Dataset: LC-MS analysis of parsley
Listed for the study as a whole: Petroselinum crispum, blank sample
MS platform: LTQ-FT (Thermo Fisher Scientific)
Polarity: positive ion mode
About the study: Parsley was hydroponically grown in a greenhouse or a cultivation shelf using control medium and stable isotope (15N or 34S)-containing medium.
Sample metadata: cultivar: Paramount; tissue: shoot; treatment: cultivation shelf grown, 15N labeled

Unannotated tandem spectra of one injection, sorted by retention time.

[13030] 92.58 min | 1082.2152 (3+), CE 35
strong (>30%): 1271.6770 943.4707 1427.7361 1511.0092 487.3434 523.7820 997.5410 804.4281 1354.9915 929.4358 1063.9591 1280.2888 402.4212
medium (5-30%): 1100.4340

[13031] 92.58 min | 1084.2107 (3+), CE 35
strong (>30%): 945.1233 1272.5787 781.3552 1065.5077 1234.0288 916.9929 895.4232 717.5675 1485.2596 1228.5603 1042.5503 1363.2469 1335.7067 1610.9825

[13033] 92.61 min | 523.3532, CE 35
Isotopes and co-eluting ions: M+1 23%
strong (>30%): 505.4016 184.9571

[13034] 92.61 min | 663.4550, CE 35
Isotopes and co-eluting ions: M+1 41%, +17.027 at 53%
strong (>30%): 607.3767 551.3425
weak (<5%): 495.4226

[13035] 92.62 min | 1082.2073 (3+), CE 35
strong (>30%): 1303.7960 1433.4824 1280.6982 856.5059 828.6350 1331.8956 1401.1337 1101.5004 1685.1012 1065.0225 1063.5243 1023.1826 1054.8667 406.7224

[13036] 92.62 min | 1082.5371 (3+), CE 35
strong (>30%): 1234.3477 1372.1586 750.5614 1012.0643 935.6519 1350.6334 1359.5878 781.4574 718.5527 578.8652 945.1488 856.6412 1461.4562 1226.2809

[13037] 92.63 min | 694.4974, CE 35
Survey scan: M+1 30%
strong (>30%): 663.4413 664.3845

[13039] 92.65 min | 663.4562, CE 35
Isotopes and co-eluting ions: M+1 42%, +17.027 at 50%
strong (>30%): 607.3551 551.3373
weak (<5%): 495.4143

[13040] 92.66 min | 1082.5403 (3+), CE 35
strong (>30%): 1104.2151 1010.7375 1476.7487 1227.6360 944.6743 1055.2402 1110.7006 1011.4596 1421.8516 749.0726 869.7114 1066.6132
medium (5-30%): 675.1887 379.2656

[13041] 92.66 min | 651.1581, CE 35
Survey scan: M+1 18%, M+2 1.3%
strong (>30%): 271.1519 519.2190
medium (5-30%): 565.1424
weak (<5%): 433.1382

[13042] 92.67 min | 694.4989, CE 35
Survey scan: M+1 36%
strong (>30%): 663.4158 664.4965
medium (5-30%): 607.4321

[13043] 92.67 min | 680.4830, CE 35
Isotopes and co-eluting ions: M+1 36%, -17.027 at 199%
strong (>30%): 301.1888 549.1577
medium (5-30%): 663.3747 286.1799 664.4930
weak (<5%): 539.4948 499.3915 433.1486

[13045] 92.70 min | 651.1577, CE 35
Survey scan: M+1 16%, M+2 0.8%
strong (>30%): 271.0431 519.1416
weak (<5%): 565.0675

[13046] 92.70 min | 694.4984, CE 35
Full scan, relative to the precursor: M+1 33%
strong (>30%): 663.3743 664.4435
medium (5-30%): 607.3401

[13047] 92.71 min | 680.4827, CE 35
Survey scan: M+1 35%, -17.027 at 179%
strong (>30%): 301.0743 549.2172
medium (5-30%): 595.0620 663.2816 286.0013

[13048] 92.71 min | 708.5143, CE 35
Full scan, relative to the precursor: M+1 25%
strong (>30%): 663.4108
medium (5-30%): 607.4588 591.4416

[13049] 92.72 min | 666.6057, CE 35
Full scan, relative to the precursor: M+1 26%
strong (>30%): 610.4364
medium (5-30%): 553.8506 554.5845 552.9661 519.0300 649.0899 649.7525 604.0087
weak (<5%): 286.9899 380.2657 630.9143

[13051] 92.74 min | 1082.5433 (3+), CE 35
strong (>30%): 1010.1306 944.1124 1261.0391 506.9400 1247.4302 1370.2015 1010.7600 1269.0396 1041.3141 1419.7855 1484.0450 1359.6172 1233.1986
medium (5-30%): 1227.9677

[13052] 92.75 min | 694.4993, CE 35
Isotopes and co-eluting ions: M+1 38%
strong (>30%): 663.3679
medium (5-30%): 607.4471

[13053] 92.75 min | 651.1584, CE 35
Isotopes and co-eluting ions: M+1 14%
strong (>30%): 271.0418 519.1127
weak (<5%): 565.1086 433.2000

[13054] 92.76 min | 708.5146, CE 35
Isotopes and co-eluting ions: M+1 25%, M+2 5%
strong (>30%): 663.3414
medium (5-30%): 607.3554
weak (<5%): 591.4650

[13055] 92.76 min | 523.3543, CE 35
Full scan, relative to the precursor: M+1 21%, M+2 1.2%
strong (>30%): 506.4288 185.0121 505.3959
medium (5-30%): 186.1109

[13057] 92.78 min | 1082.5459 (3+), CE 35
strong (>30%): 1009.8647 917.2065 1247.6489 1359.1821 1269.6732 1041.3469 1067.2162 944.5116 1010.5150 1226.5005 1233.4388 1040.4055 1483.8691
medium (5-30%): 1484.5736

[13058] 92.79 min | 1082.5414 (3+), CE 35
strong (>30%): 1305.1741 1009.5060 1233.0840 944.6777 1247.1700 917.4403 780.2312 1268.4655 1010.1713 1223.0618 607.1462 1360.5294 1333.1971 919.2744

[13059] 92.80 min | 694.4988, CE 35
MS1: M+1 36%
strong (>30%): 663.3818
medium (5-30%): 607.3903

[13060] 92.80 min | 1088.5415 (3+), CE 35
strong (>30%): 974.5466 973.5518 1010.3499 1129.4421 1492.0903 810.4235
medium (5-30%): 1024.0486 590.1642 1070.8794 1057.4695 1493.0757 749.3970 878.6135 894.0374

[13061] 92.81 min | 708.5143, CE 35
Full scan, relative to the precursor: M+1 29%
strong (>30%): 663.3792
medium (5-30%): 607.5242 591.4595

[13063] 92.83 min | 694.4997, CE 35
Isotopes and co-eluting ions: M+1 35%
strong (>30%): 663.3914
medium (5-30%): 607.3812

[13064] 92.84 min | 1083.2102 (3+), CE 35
strong (>30%): 917.5193 1247.4180 1103.0684 944.1051 1305.0942 1370.0759 1484.6510
medium (5-30%): 1304.4243 1066.8643 1459.3959 1041.2325 1227.1899 1272.0117 1334.3751

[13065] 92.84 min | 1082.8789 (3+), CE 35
strong (>30%): 917.5844 1247.2610 1271.1365 916.9020 1336.0356 746.5435 943.5935 1305.1389 683.6173 940.7921 1138.1772 1558.5160 944.8499 791.7278

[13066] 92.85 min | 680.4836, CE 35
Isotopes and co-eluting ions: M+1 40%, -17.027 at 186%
strong (>30%): 661.6126 662.4054 663.3434
medium (5-30%): 372.2595 560.9366 440.3488 551.5718 635.0765 520.2576 518.2624 602.4724 631.9137 261.1837 398.9880

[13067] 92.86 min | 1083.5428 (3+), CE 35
strong (>30%): 917.4115 1248.2775 1247.5107 918.1931 1227.0487 1103.2660 1233.5151 1040.6520
medium (5-30%): 1034.8613 944.5306 1484.4608 851.5649 1272.0498 1459.6760

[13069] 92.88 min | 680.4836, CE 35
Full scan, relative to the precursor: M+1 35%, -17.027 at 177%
strong (>30%): 661.7772 613.3294 663.0550 663.7095 621.4668 570.7203
medium (5-30%): 563.7068 292.9115 395.1442 574.8364 625.3460 648.0505 645.5764 591.4639

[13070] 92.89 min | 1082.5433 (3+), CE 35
strong (>30%): 1247.3655 1304.5807 1010.0931 1171.9873 1102.8855 1268.5048 944.3860 917.0472 1001.5010
medium (5-30%): 1040.3918 1358.1316 1233.2351 515.7822 1483.5715

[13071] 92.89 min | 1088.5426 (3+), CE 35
strong (>30%): 1233.0427 1010.6394 1009.6295 944.2032 1375.1226 973.8444 794.6005 935.5781 1317.4161 894.4371 1492.1998 1253.3339 974.4810 1475.6512

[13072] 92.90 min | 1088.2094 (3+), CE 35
strong (>30%): 1069.9792 1009.4238 1375.5526 1070.7368 791.3136 973.4539 1000.8268 1421.3368 587.5040
medium (5-30%): 869.3331 820.0857 616.0267 811.8500 857.4402

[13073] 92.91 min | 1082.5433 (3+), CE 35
strong (>30%): 1233.5371 1305.4501 1041.3269 1271.8270 1248.4265 917.6338 781.3856 1011.1171 1420.4202 1247.5703 1067.6484 1269.2246 1484.4685 1810.7125

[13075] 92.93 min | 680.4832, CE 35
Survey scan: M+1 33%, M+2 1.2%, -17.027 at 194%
strong (>30%): 663.3445 662.5189 661.4179 301.2291 570.9271 514.5986 645.2521
medium (5-30%): 636.4071 537.3987 495.5441 362.1678 490.8914 615.7072 595.4609

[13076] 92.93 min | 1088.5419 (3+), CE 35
strong (>30%): 1010.1400 1067.1504 1233.3369 1374.7416 843.7634 707.1978 1259.5193
medium (5-30%): 1137.8627 797.1069 943.8827 1269.0918 1057.6787 986.4935 1103.9148

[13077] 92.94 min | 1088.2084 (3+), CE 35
strong (>30%): 1491.6720 1232.7068 973.4620 1176.8956 1069.6282 475.5053 1420.0597 1000.9841 1009.9911
medium (5-30%): 1373.3282 797.6265 1668.0099 834.6807 1474.6715

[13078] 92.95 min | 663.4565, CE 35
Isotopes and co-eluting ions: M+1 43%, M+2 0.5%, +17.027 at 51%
strong (>30%): 607.3919 608.3587 551.3505
medium (5-30%): 552.3460

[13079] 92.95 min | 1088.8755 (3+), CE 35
strong (>30%): 1010.2744 1057.1812 1233.5458 944.8035 1375.4337 1243.4060 1370.5526 1011.0801 1070.6399
medium (5-30%): 1492.4391 1383.6307 985.1881 1130.4576 685.3215

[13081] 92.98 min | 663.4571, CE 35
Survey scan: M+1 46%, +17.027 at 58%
strong (>30%): 607.3718 608.3768 551.3367
medium (5-30%): 552.3895

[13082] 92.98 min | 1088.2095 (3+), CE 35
strong (>30%): 1069.6106 973.5315 1268.3066 1269.4779 1241.3560 1415.5245 1041.3110 1024.1245 803.9756 1383.4767 1260.9788 685.4162 1242.3102 934.5895

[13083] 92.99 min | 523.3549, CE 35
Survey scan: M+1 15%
strong (>30%): 505.4259 185.0321

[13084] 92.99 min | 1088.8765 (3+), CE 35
strong (>30%): 1057.3386 1375.1930 943.8345 944.6338 1243.5479 844.6107 1010.3735 1233.8905 1269.5226 1370.7704 1056.2778 707.4411 1376.3207 1130.6707

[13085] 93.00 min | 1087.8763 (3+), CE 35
strong (>30%): 1069.4142 1009.7007 1370.6357 1045.1846 973.5635 1302.0020 372.2632 723.4647
medium (5-30%): 1374.5842 633.3362 1708.7823 820.9877 1033.4410 890.9592

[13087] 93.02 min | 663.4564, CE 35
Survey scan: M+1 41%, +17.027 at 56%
strong (>30%): 607.3488 551.3874
weak (<5%): 495.4124

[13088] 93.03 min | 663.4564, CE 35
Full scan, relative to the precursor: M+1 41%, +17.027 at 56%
strong (>30%): 607.3669 608.3928 551.3271
medium (5-30%): 552.3353

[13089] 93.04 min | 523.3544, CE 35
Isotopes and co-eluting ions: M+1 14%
strong (>30%): 505.3880
medium (5-30%): 185.0596

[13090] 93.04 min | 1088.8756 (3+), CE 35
strong (>30%): 1057.1824 797.3267 1233.7043 944.0526 1258.8157 1372.3732 1068.0240 1067.1331 1383.0763 1492.6854 1041.9115 1044.2131 1243.3516 1224.3556

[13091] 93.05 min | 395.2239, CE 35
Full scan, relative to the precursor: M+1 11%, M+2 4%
strong (>30%): 297.2215 279.1221
medium (5-30%): 377.3708

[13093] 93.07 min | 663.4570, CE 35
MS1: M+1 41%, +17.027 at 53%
strong (>30%): 607.3572 551.3221
medium (5-30%): 495.4142

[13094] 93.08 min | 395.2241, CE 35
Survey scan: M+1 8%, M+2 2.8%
strong (>30%): 297.0659 279.1236
medium (5-30%): 377.2207

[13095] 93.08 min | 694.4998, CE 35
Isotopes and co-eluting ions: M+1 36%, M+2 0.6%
strong (>30%): 663.4271 664.5136
medium (5-30%): 607.3889

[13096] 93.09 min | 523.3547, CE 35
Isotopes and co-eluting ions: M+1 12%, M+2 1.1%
strong (>30%): 505.4019
medium (5-30%): 185.0828

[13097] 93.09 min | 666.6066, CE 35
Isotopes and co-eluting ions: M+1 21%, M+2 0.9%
strong (>30%): 610.4954 609.8019 648.5546 554.2757
medium (5-30%): 553.1865 494.3660 493.3989 414.2723 458.3159 412.1929 622.6210 310.0903
weak (<5%): 384.4746 620.3682

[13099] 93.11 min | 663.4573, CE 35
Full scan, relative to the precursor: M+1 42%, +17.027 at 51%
strong (>30%): 607.3577 551.3298
weak (<5%): 495.3610

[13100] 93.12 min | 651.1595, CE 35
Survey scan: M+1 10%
strong (>30%): 271.0658 519.1845
medium (5-30%): 565.1179 475.1756

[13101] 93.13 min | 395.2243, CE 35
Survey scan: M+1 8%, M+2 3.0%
strong (>30%): 297.1835
medium (5-30%): 279.1373 377.3051

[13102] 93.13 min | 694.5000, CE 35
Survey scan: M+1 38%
strong (>30%): 663.3904 664.4566
weak (<5%): 607.4223

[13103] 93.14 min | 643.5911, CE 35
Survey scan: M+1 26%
strong (>30%): 625.4601 626.3296
medium (5-30%): 584.1630 613.1468 597.1512 500.8278 485.7554 579.2455 545.4363 605.1761 599.1216 542.2394 327.9925 523.2561

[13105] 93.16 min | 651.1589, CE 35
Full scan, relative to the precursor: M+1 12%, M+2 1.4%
strong (>30%): 271.1607 519.1852
medium (5-30%): 433.0661
weak (<5%): 565.0594 475.1359

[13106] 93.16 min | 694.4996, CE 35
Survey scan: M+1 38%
strong (>30%): 663.4139 664.3917
medium (5-30%): 607.3292

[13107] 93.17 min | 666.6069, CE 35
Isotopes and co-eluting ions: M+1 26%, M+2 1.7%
strong (>30%): 610.5037 648.4755 494.4023 553.5328 609.7552
medium (5-30%): 493.4374 554.5411 413.4255 530.8559 657.1846 498.0121 629.7009 632.8377 517.5845

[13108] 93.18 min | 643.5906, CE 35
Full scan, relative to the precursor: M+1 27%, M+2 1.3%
strong (>30%): 625.4752
medium (5-30%): 615.8152 584.7172 626.4901 481.4317 583.1513 372.3256 421.4765 546.8701 613.6241 599.1758 512.2958 435.4462 403.1746

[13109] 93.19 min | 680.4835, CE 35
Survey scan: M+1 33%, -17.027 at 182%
strong (>30%): 301.1574 549.1965
medium (5-30%): 663.4692 286.1255 509.5178
weak (<5%): 463.0576 595.0954 433.2195

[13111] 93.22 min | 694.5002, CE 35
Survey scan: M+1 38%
strong (>30%): 663.4008
medium (5-30%): 607.3337

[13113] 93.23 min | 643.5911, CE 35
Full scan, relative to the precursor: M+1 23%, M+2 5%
strong (>30%): 625.4547
medium (5-30%): 607.2617 594.3616 585.1722 613.4240 582.7054 626.4894 583.6147 603.9058 568.4179 311.0757 395.3579 615.3682 634.2468

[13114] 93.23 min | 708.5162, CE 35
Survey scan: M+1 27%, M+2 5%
strong (>30%): 663.4545
medium (5-30%): 607.3131 591.4761 609.4340 592.4766

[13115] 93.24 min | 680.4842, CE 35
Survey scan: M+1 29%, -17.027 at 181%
strong (>30%): 301.1165 549.1857 663.3253
medium (5-30%): 595.2741 286.0560
weak (<5%): 451.3160 509.3474 643.4930

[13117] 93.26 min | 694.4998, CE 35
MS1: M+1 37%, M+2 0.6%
strong (>30%): 663.4056
weak (<5%): 607.3945

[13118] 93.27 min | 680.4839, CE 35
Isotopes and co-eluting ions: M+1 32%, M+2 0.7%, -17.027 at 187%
strong (>30%): 301.2134 549.2099
medium (5-30%): 663.7457 662.8165
weak (<5%): 438.3851

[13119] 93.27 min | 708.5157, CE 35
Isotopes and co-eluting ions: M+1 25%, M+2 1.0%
strong (>30%): 663.4172
medium (5-30%): 607.3981 591.4230

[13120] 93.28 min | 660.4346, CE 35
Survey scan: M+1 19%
strong (>30%): 607.5293 463.4444 642.5327
medium (5-30%): 625.3572 611.4384 641.5323 629.3762 557.3730 229.2652 650.9044 401.4785 429.3121 481.1819 601.5738

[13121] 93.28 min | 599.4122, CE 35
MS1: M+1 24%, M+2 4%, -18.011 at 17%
strong (>30%): 581.3366 507.5128 221.1212
medium (5-30%): 365.2056 489.5985 377.2402 563.4510 493.5050 291.3177 349.0937 487.3738 207.1938 355.1404 501.4418

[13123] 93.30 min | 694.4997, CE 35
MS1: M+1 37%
strong (>30%): 663.3917
medium (5-30%): 607.4451

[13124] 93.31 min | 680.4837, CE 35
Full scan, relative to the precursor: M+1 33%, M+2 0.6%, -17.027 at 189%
strong (>30%): 661.9280 662.6841 663.5343 633.6526
medium (5-30%): 652.0912 433.0656 557.0137 617.8149 630.4758 650.8617 526.3852 547.5619 301.0561 375.2062

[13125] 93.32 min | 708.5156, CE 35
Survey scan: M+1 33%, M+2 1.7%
strong (>30%): 663.4929
medium (5-30%): 607.4593 591.3916 662.8912 592.4982
weak (<5%): 609.3179

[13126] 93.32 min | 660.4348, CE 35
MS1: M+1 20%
strong (>30%): 463.4615 629.4890 607.4882
medium (5-30%): 642.3699 619.2996 611.2433 429.2479 625.2556 366.4441 301.1794 643.0873
weak (<5%): 447.3342 201.0228

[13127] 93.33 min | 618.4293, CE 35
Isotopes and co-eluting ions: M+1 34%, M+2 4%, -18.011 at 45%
strong (>30%): 582.5056 600.5447 601.3243 599.9174
medium (5-30%): 255.2334 585.7194 564.7511 322.2430 526.5391 414.4480 409.0550 420.3310 576.5814 367.3602

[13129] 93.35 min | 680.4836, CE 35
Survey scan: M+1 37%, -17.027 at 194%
strong (>30%): 662.0573 663.4611 301.2973
medium (5-30%): 547.8654 591.1627 383.3335 427.1872 594.9284 652.5259 210.0530 299.1896 495.9835 595.5359 529.7022

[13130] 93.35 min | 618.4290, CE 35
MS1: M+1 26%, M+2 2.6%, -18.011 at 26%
strong (>30%): 600.5553 582.4211 599.7393 601.4948
medium (5-30%): 233.2105 432.4631 237.1412 221.1184 350.2242 597.6899 212.2447 275.3110 572.1095 564.6949

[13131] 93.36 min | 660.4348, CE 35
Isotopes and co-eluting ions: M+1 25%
strong (>30%): 463.3285 607.4485 629.3262
medium (5-30%): 309.2890 641.3640 625.1954 429.3978 611.4385 642.4186 481.5684 401.1351 518.0671 557.2423 456.0100

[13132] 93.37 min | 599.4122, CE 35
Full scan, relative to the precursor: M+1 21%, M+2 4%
strong (>30%): 581.5048 507.4903
medium (5-30%): 221.1475 419.2964 563.4838 391.2830 377.3949 417.2924 247.1426 539.5620 413.3895 371.2919 313.2709 321.3300

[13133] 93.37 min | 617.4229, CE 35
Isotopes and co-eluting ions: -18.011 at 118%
strong (>30%): 599.4743
medium (5-30%): 525.2751 431.4523 598.7869 299.2497 373.4019 461.4084 586.0251 243.2256
weak (<5%): 221.0610 263.1059 568.6307 365.3569 323.3308

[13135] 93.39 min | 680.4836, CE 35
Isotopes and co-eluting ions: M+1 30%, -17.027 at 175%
strong (>30%): 663.5544 661.5986 643.4819 662.3705 580.6651
medium (5-30%): 639.2631 549.2236 385.4195 525.4207 301.1555 606.1218 349.3937 423.4114 531.4088

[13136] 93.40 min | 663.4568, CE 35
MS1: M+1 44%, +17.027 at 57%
strong (>30%): 607.3818 608.3765 551.3721
medium (5-30%): 552.3017

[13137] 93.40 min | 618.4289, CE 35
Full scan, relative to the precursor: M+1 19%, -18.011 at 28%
strong (>30%): 600.5089 599.6909 582.5150 601.5022
medium (5-30%): 221.1354 383.3437 291.1953 211.1780 397.3540 376.2809 203.1244 275.2674 254.9963 561.6387

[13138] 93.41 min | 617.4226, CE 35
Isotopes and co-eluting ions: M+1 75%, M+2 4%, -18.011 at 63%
strong (>30%): 599.6035
medium (5-30%): 431.3988 598.7123 581.4866 571.1956 525.1701 275.2405 225.2464 443.3314 541.5889 277.2850 377.2888
weak (<5%): 557.6313 609.2686

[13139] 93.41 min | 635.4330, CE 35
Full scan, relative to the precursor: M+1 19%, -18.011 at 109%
strong (>30%): 617.2699 599.3163
medium (5-30%): 614.2981 398.3702 612.8342 497.5109 217.9105 435.9097 407.4445 493.1124 347.3124 421.3957 472.3595 383.0632
